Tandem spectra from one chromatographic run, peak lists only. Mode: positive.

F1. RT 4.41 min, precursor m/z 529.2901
peak_mz,height
529.2905,100.0
527.2747,10.8
264.1294,5.5
506.8189,2.6
367.0048,2.5
427.3305,2.2
432.7769,2.0
483.7109,1.8
270.9090,1.7
367.2291,1.7
439.8072,1.7
504.4538,1.7
211.0568,1.7
316.1898,1.7
389.0264,1.7
463.1977,1.7
153.1263,1.6
236.0963,1.6

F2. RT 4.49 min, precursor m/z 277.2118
peak_mz,height
234.9467,100.0
216.9345,54.3
198.9299,48.7
199.9255,38.7
252.9658,25.7
236.9418,13.5
254.9594,13.5
261.9092,13.0
218.9406,12.6
234.0341,12.6
263.0866,12.2
200.9203,11.7
237.0768,11.7
259.2133,11.3
182.9272,10.9
208.9229,10.0
212.8851,10.0
253.1223,10.0

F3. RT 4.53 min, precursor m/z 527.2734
peak_mz,height
527.2726,100.0
272.1210,17.5
264.1271,6.4
365.2279,4.0
351.1847,3.8
293.0518,3.0
508.2654,2.8
517.2806,2.7
325.1554,2.5
457.8216,2.5
508.7551,2.4
291.1609,2.2
485.2824,2.0
280.8400,1.9
315.1511,1.8
379.1695,1.8
177.8757,1.6
359.1703,1.6

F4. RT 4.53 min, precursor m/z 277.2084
peak_mz,height
234.9470,100.0
252.9590,64.9
198.9254,44.1
216.9377,34.1
200.9294,17.5
177.8927,16.1
259.9836,15.6
230.9916,15.2
236.9424,14.7
254.9141,13.3
187.0978,11.4
235.9494,10.4
203.9314,10.0
263.1383,9.5
205.0983,9.0
256.8785,5.2

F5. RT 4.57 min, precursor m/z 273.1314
peak_mz,height
234.9494,100.0
233.0295,37.6
235.0982,37.1
253.0968,36.0
203.0206,34.3
216.9312,34.3
158.9931,32.0
245.1077,29.8
198.9284,28.7
249.1221,27.5
248.9386,26.4
217.0314,24.2
221.0707,24.2
259.0388,24.2
213.0712,21.9
266.1183,21.4
269.9146,20.8
235.1816,19.1

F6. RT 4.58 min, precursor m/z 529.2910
peak_mz,height
529.2891,100.0
527.2711,12.4
264.1242,5.7
526.7764,1.7
293.0522,1.3
367.2540,1.2
357.0954,1.1
434.7950,1.1
369.1818,1.0
515.7121,0.9
517.2859,0.9
449.2285,0.9
311.1658,0.9
373.8138,0.8
397.6613,0.8
450.7701,0.8
255.1344,0.8
273.1267,0.8

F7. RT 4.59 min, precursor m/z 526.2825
peak_mz,height
264.1263,100.0
365.2240,46.2
272.1214,34.4
291.1470,30.6
523.2297,30.6
524.3906,30.0
253.1499,28.8
436.2254,28.8
367.2125,27.5
222.0122,25.6
310.1162,25.0
444.1762,25.0
421.1465,24.4
474.2660,23.1
360.1979,22.5
206.9008,21.9
473.2947,21.9
484.7910,21.3

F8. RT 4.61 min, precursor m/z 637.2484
peak_mz,height
619.2340,100.0
637.2449,58.0
635.2311,50.4
620.2425,39.0
282.9734,37.5
621.2462,31.9
264.9602,30.4
300.9879,27.4
319.1921,18.5
337.1946,17.0
633.2233,15.8
601.2388,14.6
617.2393,13.1
393.2246,12.3
523.1506,12.1
495.8290,11.1
491.1788,10.9
428.8634,9.9

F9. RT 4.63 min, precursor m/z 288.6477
peak_mz,height
212.9131,100.0
250.1091,68.8
236.0571,66.7
239.2410,60.4
190.0742,58.3
239.0735,58.3
263.0866,56.2
249.1120,54.2
273.0958,54.2
205.9482,52.1
228.9133,52.1
252.9500,52.1
281.9950,52.1
180.9495,50.0
264.0491,47.9
277.0923,45.8
259.1209,39.6
242.0891,37.5

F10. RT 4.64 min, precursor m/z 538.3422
peak_mz,height
520.3290,100.0
184.0666,66.1
521.3329,52.4
359.1582,11.0
504.3393,9.8
342.3145,8.7
310.0424,8.2
339.1844,8.2
503.3376,8.2
167.0031,8.0
258.1181,7.7
272.1169,7.7
284.1185,7.7
361.1707,7.7
437.0843,7.7
464.7509,7.7
355.2067,7.5
366.1928,7.5

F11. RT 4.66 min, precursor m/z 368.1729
peak_mz,height
359.6678,100.0
293.0471,88.9
285.1343,59.5
333.1712,54.8
311.0691,52.4
257.1127,46.0
337.1982,46.0
359.1671,45.2
213.1084,44.4
278.1398,37.3
227.0172,33.3
301.8882,33.3
353.1878,33.3
230.1011,31.7
351.1920,31.7
228.0514,31.0
261.0228,31.0
314.2094,30.2

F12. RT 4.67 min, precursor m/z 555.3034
peak_mz,height
555.3046,100.0
553.2900,13.1
373.0501,4.5
375.9491,4.5
487.2504,4.0
390.3352,4.0
420.1920,3.6
245.0738,3.3
344.1923,3.3
398.9972,3.3
523.6756,3.3
544.2230,3.3
255.1141,3.1
392.8707,3.1
430.6578,3.1
240.0206,3.0
360.0271,3.0
353.6585,2.9

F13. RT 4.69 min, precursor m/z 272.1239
peak_mz,height
198.9284,100.0
223.2066,70.2
272.1230,64.9
263.1176,63.1
181.8854,61.4
230.9238,59.7
177.0519,56.2
203.0766,56.2
253.9251,56.2
257.0829,54.4
185.0370,52.6
253.1560,49.1
233.0210,47.4
183.0220,45.6
211.0939,45.6
212.9131,43.8
224.2068,42.1
261.0640,42.1

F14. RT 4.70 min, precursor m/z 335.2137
peak_mz,height
294.9115,100.0
335.2112,83.9
276.9009,41.1
312.9530,40.5
258.9073,27.4
313.9156,25.0
265.0860,22.0
332.2350,22.0
181.0439,20.8
215.1607,20.8
219.0870,20.2
278.8846,19.6
277.8887,18.5
213.1178,17.9
260.9126,17.9
290.9012,17.3
327.1812,17.3
252.9094,16.1

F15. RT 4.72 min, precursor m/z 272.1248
peak_mz,height
235.1035,100.0
242.0990,60.9
234.9487,59.4
193.8898,57.8
247.1006,53.1
266.1041,53.1
223.1948,51.6
255.1141,46.9
220.0504,45.3
240.0601,43.8
236.1061,42.2
227.0497,40.6
243.0581,39.1
228.0654,37.5
201.0017,35.9
266.9575,34.4
123.8785,28.1
207.0934,26.6

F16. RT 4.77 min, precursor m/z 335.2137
peak_mz,height
335.2152,100.0
276.9061,53.5
258.8949,51.8
312.9225,50.9
294.9135,49.1
333.1815,30.1
296.9170,28.3
290.8934,23.9
317.2037,23.9
222.0882,20.8
230.0915,18.1
265.1378,17.7
257.1340,16.8
304.9118,15.9
279.0908,15.5
284.8927,14.6
237.0571,14.2
263.8899,14.2

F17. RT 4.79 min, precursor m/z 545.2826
peak_mz,height
415.1476,100.0
416.1483,45.7
353.8144,21.8
545.2863,15.3
413.6710,14.1
315.3177,12.0
489.9981,11.7
270.1017,11.4
329.8741,11.4
410.8365,11.0
482.9542,11.0
542.9003,11.0
287.0412,10.7
447.0289,10.4
455.1839,10.4
284.9357,10.1
331.1553,10.1
393.2499,10.1

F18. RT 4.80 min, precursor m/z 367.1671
peak_mz,height
286.1424,100.0
367.1639,35.4
353.1972,19.8
335.1862,16.6
277.1197,13.8
183.1342,13.2
215.0765,13.2
213.8815,12.5
293.0413,12.2
360.6820,12.2
214.1281,11.9
289.1621,11.6
279.0802,11.3
232.9334,10.7
255.1548,10.7
224.0781,10.3
285.9406,10.3
294.1664,10.3

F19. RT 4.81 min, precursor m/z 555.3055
peak_mz,height
553.2911,100.0
555.3040,39.3
499.2287,4.8

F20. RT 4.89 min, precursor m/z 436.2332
peak_mz,height
383.1669,100.0
291.1457,42.8
289.1090,39.6
295.1902,39.6
351.1760,38.3
293.0474,35.1
333.1652,35.1
365.1588,34.4
314.1303,32.5
371.7216,29.9
334.1317,27.3
368.8757,25.3
251.0778,24.7
367.1682,24.7
241.9404,24.0
326.1434,24.0
395.1610,24.0
191.0686,23.4

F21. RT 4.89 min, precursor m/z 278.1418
peak_mz,height
234.9477,100.0
198.9270,50.4
216.9375,27.6
252.9645,19.5
235.9451,14.7
230.0818,13.6
253.9140,12.5
261.9196,11.4
226.0386,9.2
269.1631,8.8
200.0178,8.5
215.1233,8.1
221.1203,8.1
270.1436,8.1
200.9294,7.4
208.9230,6.2
207.0659,5.9
220.0977,5.9

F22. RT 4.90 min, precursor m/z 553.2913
peak_mz,height
553.2902,100.0
278.1438,8.8
355.2187,8.1
430.8298,8.1
456.6903,7.7
296.8621,7.2
428.4778,7.2
343.1642,7.0
364.8221,6.8
263.2418,6.6
204.1045,6.4
358.1201,6.4
416.6584,6.4
410.1907,6.2
534.6882,6.2
282.9056,6.1
285.1402,6.1
362.8351,6.1

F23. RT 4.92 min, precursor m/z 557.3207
peak_mz,height
557.3253,100.0
554.2939,44.5
555.2995,18.9
553.2910,15.6
293.0632,3.9
376.1716,3.5
364.8587,3.4
361.8694,3.3
274.0764,3.2
285.1294,3.2
393.2246,3.1
471.9228,3.1
441.2389,3.1
314.1303,3.0
333.1536,3.0
370.1623,3.0
380.3000,3.0
485.0578,3.0

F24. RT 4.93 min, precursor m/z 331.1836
peak_mz,height
331.1872,100.0
290.8863,48.0
298.8975,27.2
215.8813,24.3
289.8961,22.5
251.8967,22.0
254.8800,20.8
263.8774,20.8
268.8878,20.8
269.9131,20.2
252.8790,19.7
264.9334,17.3
281.8773,17.3
291.8858,16.8
221.0729,16.2
314.9669,16.2
231.0788,15.0
245.8790,15.0

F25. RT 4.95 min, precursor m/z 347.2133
peak_mz,height
347.2124,100.0
254.1477,28.2
277.9631,27.5
333.8521,27.5
241.0686,24.6
242.0693,24.6
259.0553,24.6
260.8580,23.9
235.0494,23.2
253.9140,23.2
285.0541,23.2
293.0522,22.5
251.8461,21.8
269.0760,21.8
279.0695,21.8
309.2460,21.8
297.1038,21.1
200.8752,19.7

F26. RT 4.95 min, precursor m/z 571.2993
peak_mz,height
571.3022,100.0
553.2865,64.6
554.2847,18.2
350.6560,14.6
459.2686,14.3
425.1985,14.0
435.7659,13.4
223.9350,11.8
374.6648,11.8
379.0454,11.8
380.1259,11.8
384.2884,11.8
458.9681,11.8
464.9280,11.8
345.1391,11.5
568.8239,11.5
363.1195,11.1
372.4102,11.1

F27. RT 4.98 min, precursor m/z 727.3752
peak_mz,height
727.3741,100.0
337.1621,14.5
471.2168,14.1
563.7875,13.8
419.7218,13.5
603.3892,13.5
472.2968,12.2
539.7560,12.2
694.3299,12.2
492.3858,11.8
546.9180,11.8
711.3912,11.8
272.1275,11.5
297.3566,11.5
388.1594,11.5
528.7205,11.5
580.3911,11.5
298.9967,11.2

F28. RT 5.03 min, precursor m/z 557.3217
peak_mz,height
557.3221,100.0
554.2900,13.6
555.2997,12.5
417.8303,3.6
469.2678,3.2
510.8358,2.4
553.3035,2.4
209.0796,2.4
397.2350,2.2
459.1184,2.2
242.0594,2.2
253.1021,2.2
306.8517,2.1
319.1212,2.1
398.1827,2.1
451.2169,2.1
473.1649,2.1
496.2124,2.1

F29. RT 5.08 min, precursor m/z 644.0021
peak_mz,height
644.0014,100.0
231.1206,25.0
431.2533,22.3
465.3126,20.4
625.5422,16.9
546.9031,16.5
615.8545,15.0
234.1219,14.6
477.4365,14.2
499.7402,14.2
535.1305,14.2
606.7762,14.2
300.1221,13.8
539.2082,13.8
421.1989,13.5
429.0322,13.5
441.1452,13.5
298.0935,13.1

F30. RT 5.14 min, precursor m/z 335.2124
peak_mz,height
335.2130,100.0
294.9145,38.5
308.8917,19.5
216.1061,19.0
258.8900,19.0
290.9064,17.2
249.0718,16.3
263.8627,15.8
284.8819,15.8
245.8673,14.9
262.1053,14.9
292.0601,14.9
294.2486,14.5
326.1630,14.0
260.9041,13.6
269.9132,13.6
195.8654,13.1
231.0595,13.1

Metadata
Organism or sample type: Cyanobacteria
MS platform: microTOF LC
Preparation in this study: Crude extracts and 75% and 100% MeOH fractions after C8 chromatography; analysed by LC-MS on a microTOF LC instrument.
Setting: freshwater
Method: microTOF LC
Material: culture extract
Project: Freshwater Cyanobacteria Crudes and Fractions University of Hawaii at Manoa
Accession: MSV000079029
